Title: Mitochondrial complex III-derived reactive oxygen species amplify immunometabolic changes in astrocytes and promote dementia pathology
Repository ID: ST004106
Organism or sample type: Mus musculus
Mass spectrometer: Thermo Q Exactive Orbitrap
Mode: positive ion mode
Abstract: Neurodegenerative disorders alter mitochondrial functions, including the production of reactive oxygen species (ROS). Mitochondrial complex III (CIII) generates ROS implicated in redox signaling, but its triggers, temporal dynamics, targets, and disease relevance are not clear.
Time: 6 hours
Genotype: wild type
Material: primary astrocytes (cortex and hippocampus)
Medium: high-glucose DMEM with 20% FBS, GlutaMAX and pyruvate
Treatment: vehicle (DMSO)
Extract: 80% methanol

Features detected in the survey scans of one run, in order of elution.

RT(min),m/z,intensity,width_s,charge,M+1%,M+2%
15.40,643.943,1.5e5,17,1,24,15
15.42,545.963,1.1e5,21,1,29,-
15.42,246.109,6.4e4,89,-,-,-
15.45,325.160,2.7e5,28,-,-,-
15.45,563.977,2.6e5,18,1,23,15
15.45,586.993,1.1e5,21,1,31,19
15.45,581.003,6.5e4,19,1,27,-
15.45,741.919,5.9e4,14,-,-,-
15.45,665.925,4.2e4,18,-,-,-
15.45,285.009,3.9e4,44,-,-,-
15.47,562.993,1.1e5,17,1,15,-
15.47,347.141,4.0e4,24,-,-,-
15.55,358.029,4.2e4,17,-,-,-
15.57,223.082,4.2e4,40,-,-,-
15.57,174.123,3.9e4,15,-,-,-
15.60,326.163,4.2e4,26,-,-,-
15.62,692.070,4.0e4,18,-,-,-
15.64,189.134,1.0e5,22,-,-,-
15.66,234.076,1.4e5,92,-,-,-
15.66,207.081,8.6e4,9,-,-,-
15.68,365.035,1.7e5,34,-,-,-
15.68,779.428,5.9e4,9,-,-,-
15.70,147.106,4.0e5,11,-,-,-
15.70,147.104,1.8e5,22,-,-,-
15.70,130.081,1.0e5,10,-,-,-
15.70,130.092,9.2e4,8,-,-,-
15.70,329.068,4.7e4,32,-,-,-
15.70,130.079,3.9e4,13,-,-,-
15.72,118.089,1.2e5,9,-,-,-
15.72,147.122,1.1e5,13,-,-,-
15.72,147.126,6.6e4,14,-,-,-
15.72,112.075,5.9e4,32,-,-,-
15.72,118.091,5.7e4,13,-,-,-
15.72,132.090,5.6e4,21,-,-,-
15.74,147.119,4.8e5,19,-,-,-
15.74,289.053,1.5e5,29,-,-,-
15.74,327.079,1.3e5,29,-,-,-
15.74,130.091,1.2e5,16,-,-,-
15.74,101.107,7.4e4,19,-,-,-
15.74,122.060,4.6e4,351,-,-,-
15.74,487.108,4.5e4,25,-,-,-
15.76,405.008,3.0e5,16,1,11,-
15.76,413.163,2.3e5,19,1,23,-
15.76,293.217,2.3e5,15,1,17,-
15.76,422.035,1.7e5,15,-,-,-
15.76,435.145,9.3e4,20,-,-,-
15.76,181.162,6.5e4,343,-,-,-
15.76,513.128,6.2e4,21,-,-,-
15.76,714.725,4.8e4,5,-,-,-
15.76,149.023,4.5e4,166,-,-,-
15.78,727.145,2.7e5,15,1,28,-
15.78,191.076,2.2e5,29,-,-,-
15.78,749.127,1.2e5,14,1,18,-
15.78,146.165,9.9e4,54,-,-,-
15.78,387.029,8.9e4,30,-,-,-
15.78,250.037,7.3e4,43,-,-,-
15.78,90.091,6.9e4,361,-,-,-
15.78,275.207,6.4e4,21,-,-,-
15.78,873.250,6.0e4,11,-,-,-
15.78,136.112,4.7e4,259,-,-,-
15.78,140.107,4.7e4,183,-,-,-
15.78,74.023,4.5e4,23,-,-,-
15.81,267.058,3.4e5,32,1,14,15
15.81,315.187,2.1e5,19,1,22,15
15.81,581.040,9.3e4,15,-,-,-
15.81,337.169,8.2e4,21,-,-,-
15.81,104.082,7.5e4,64,-,-,-
15.81,111.091,7.2e4,358,-,-,-
15.81,533.123,6.6e4,16,-,-,-
15.81,340.189,6.4e4,18,-,-,-
15.81,259.190,5.3e4,332,-,-,-
15.81,131.083,5.2e4,16,-,-,-
15.81,155.118,4.8e4,68,-,-,-
15.81,124.075,4.7e4,355,-,-,-
15.83,147.106,4.7e5,14,-,-,-
15.83,251.085,1.4e5,33,-,-,-
15.83,511.138,1.2e5,21,1,27,-
15.83,387.017,1.0e5,36,-,-,-
15.83,267.070,9.3e4,29,-,-,-
15.83,147.124,8.1e4,19,-,-,-
15.83,603.024,7.7e4,20,-,-,-
15.83,291.112,5.6e4,24,-,-,-
15.83,399.144,4.2e4,24,-,-,-
15.85,125.107,5.2e4,357,-,-,-
15.85,120.090,4.4e4,310,-,-,-
15.87,102.091,8.4e4,150,-,-,-
15.87,126.066,5.2e4,277,-,-,-
15.87,714.641,3.9e4,16,-,-,-
15.89,147.107,3.8e5,11,-,-,-
15.91,463.012,1.3e5,37,-,-,-
15.91,289.040,1.3e5,34,-,-,-
15.91,484.994,5.8e4,37,-,-,-
15.91,425.014,5.3e4,33,-,-,-
15.91,363.045,4.1e4,33,-,-,-
15.93,74.096,2.5e5,386,-,-,-
15.93,406.061,3.7e4,34,-,-,-
15.95,118.082,5.8e4,33,-,-,-
16.00,203.183,4.9e4,351,-,-,-
16.04,118.082,5.2e4,46,-,-,-
16.04,155.081,4.4e4,157,-,-,-
16.06,124.024,1.9e5,272,-,-,-
16.06,175.101,4.7e4,18,-,-,-
16.08,215.157,4.5e4,181,-,-,-
16.10,175.110,4.6e5,13,-,-,-
16.12,158.092,4.8e5,10,-,-,-
16.12,414.883,4.0e4,25,-,-,-
16.12,373.321,4.0e4,93,-,-,-
16.12,135.055,3.8e4,225,-,-,-
16.14,70.065,1.2e5,11,-,-,-
16.17,89.060,5.8e4,355,-,-,-
16.17,167.055,5.8e4,218,-,-,-
16.19,175.108,2.3e5,30,-,-,-
16.19,166.054,1.9e5,268,-,-,-
16.19,184.045,1.5e5,195,-,-,-
16.19,399.049,3.8e4,13,-,-,-
16.21,175.131,1.6e5,24,-,-,-
16.21,185.059,7.0e4,102,-,-,-
16.23,166.051,4.5e5,268,-,-,-
16.23,119.089,4.0e5,8,-,-,-
16.23,372.318,2.7e5,417,-,-,-
16.23,114.102,4.6e4,29,-,-,-
16.25,130.097,4.5e5,28,-,-,-
16.25,386.206,1.7e5,21,-,-,-
16.25,317.046,1.3e5,28,1,24,-
16.25,371.199,4.0e4,16,-,-,-
16.27,257.109,2.3e5,25,-,-,-
16.27,371.212,9.0e4,15,-,-,-
16.27,491.018,6.6e4,25,-,-,-
16.27,259.106,4.2e4,20,-,-,-
16.29,70.065,1.6e5,9,-,-,-
16.29,279.091,1.4e5,28,-,-,-
16.29,317.059,1.3e5,24,-,-,-
16.29,295.065,1.1e5,27,-,-,-
16.29,298.135,9.8e4,24,-,-,-
16.29,253.095,7.2e4,28,-,-,-
16.29,213.074,5.4e4,23,-,-,-
16.31,415.023,8.8e4,25,-,-,-
16.31,224.087,8.6e4,271,-,-,-
16.31,469.175,4.9e4,14,-,-,-
16.31,415.036,4.2e4,23,-,-,-
16.33,295.077,2.9e5,27,-,-,-
16.33,349.230,1.6e5,16,-,-,-
16.33,219.082,1.4e5,25,-,-,-
16.33,336.091,1.2e5,27,-,-,-
16.33,157.108,9.2e4,23,-,-,-
16.33,176.139,6.4e4,92,-,-,-
16.33,511.011,4.3e4,16,-,-,-
16.33,373.054,3.8e4,23,-,-,-
16.35,393.041,1.3e5,25,-,-,-
16.35,355.085,1.1e5,23,-,-,-
16.35,175.133,1.0e5,18,-,-,-
16.35,177.126,8.9e4,28,-,-,-
16.35,142.035,8.6e4,242,-,-,-
16.35,153.050,6.3e4,307,-,-,-
16.35,210.100,6.0e4,97,-,-,-
16.37,170.096,1.7e5,417,-,-,-
16.37,171.095,5.2e4,150,-,-,-
16.37,164.143,3.8e4,311,-,-,-
16.37,109.076,3.8e4,75,-,-,-
16.40,204.044,7.8e4,143,-,-,-
16.40,513.000,5.9e4,20,-,-,-
16.46,285.009,5.0e4,79,-,-,-
16.48,337.933,4.8e4,78,-,-,-
16.54,357.933,8.3e4,97,-,-,-
16.54,227.069,8.2e4,266,-,-,-
16.54,161.117,4.6e4,363,-,-,-
16.54,158.922,4.2e4,100,-,-,-
16.57,119.089,4.3e5,73,-,-,-
16.57,183.974,1.0e5,97,-,-,-
16.57,458.847,3.9e4,71,-,-,-
16.57,259.956,3.7e4,78,-,-,-
16.59,168.052,4.5e4,76,-,-,-
16.61,379.915,8.0e4,73,-,-,-
16.61,221.017,4.0e4,94,-,-,-
16.63,265.025,4.8e4,97,-,-,-
16.65,300.983,1.8e5,99,-,-,-
16.65,322.965,7.6e4,94,-,-,-
16.65,412.894,5.6e4,94,-,-,-
16.65,264.028,4.2e4,98,-,-,-
16.72,187.037,4.4e4,148,-,-,-
16.85,147.076,4.1e5,66,-,-,-
16.85,385.072,8.6e4,15,1,27,-
16.85,195.122,4.6e4,66,-,-,-
16.85,464.018,4.6e4,15,-,-,-
16.85,561.981,4.2e4,15,-,-,-
16.87,304.066,1.3e5,15,-,-,-
16.87,442.022,7.3e4,15,1,24,-
16.87,118.082,6.0e4,48,-,-,-
16.87,367.134,5.4e4,15,-,-,-
16.87,407.054,4.2e4,17,-,-,-
16.89,366.040,9.8e4,15,-,-,-
16.89,360.032,8.1e4,15,-,-,-
16.89,464.003,5.7e4,15,-,-,-
17.00,240.011,1.0e5,102,-,-,-
17.06,98.071,4.6e5,73,-,-,-
17.06,165.045,3.8e4,44,-,-,-
17.13,198.000,6.4e4,103,-,-,-
17.13,240.924,5.0e4,93,-,-,-
17.15,118.082,5.8e4,48,-,-,-
17.17,226.072,5.5e4,211,-,-,-
17.21,223.041,5.3e4,90,-,-,-
17.26,299.978,4.1e4,75,-,-,-
17.28,88.112,3.2e5,459,-,-,-
17.28,202.056,7.0e4,108,-,-,-
17.30,102.128,2.6e5,393,-,-,-
17.35,524.117,5.9e4,14,-,-,-
17.35,208.025,3.8e4,65,-,-,-
17.37,248.097,4.1e4,65,-,-,-
17.39,293.988,5.7e4,73,-,-,-
17.41,142.948,4.0e5,97,-,-,-
17.43,118.083,4.7e4,26,-,-,-
17.45,162.034,9.0e4,123,-,-,-
17.45,346.981,4.8e4,74,-,-,-
17.45,351.937,4.7e4,70,-,-,-
17.48,220.925,7.2e4,70,-,-,-
17.50,261.120,4.9e4,61,-,-,-
17.50,454.868,4.4e4,68,-,-,-
17.50,377.925,3.9e4,74,-,-,-
17.50,246.109,3.9e4,65,-,-,-
17.52,275.978,9.1e4,74,-,-,-
17.52,298.943,8.0e4,42,-,-,-
17.52,322.915,4.9e4,70,-,-,-
17.52,432.887,4.7e4,69,-,-,-
17.52,306.941,4.7e4,42,-,-,-
17.52,355.944,4.3e4,71,-,-,-
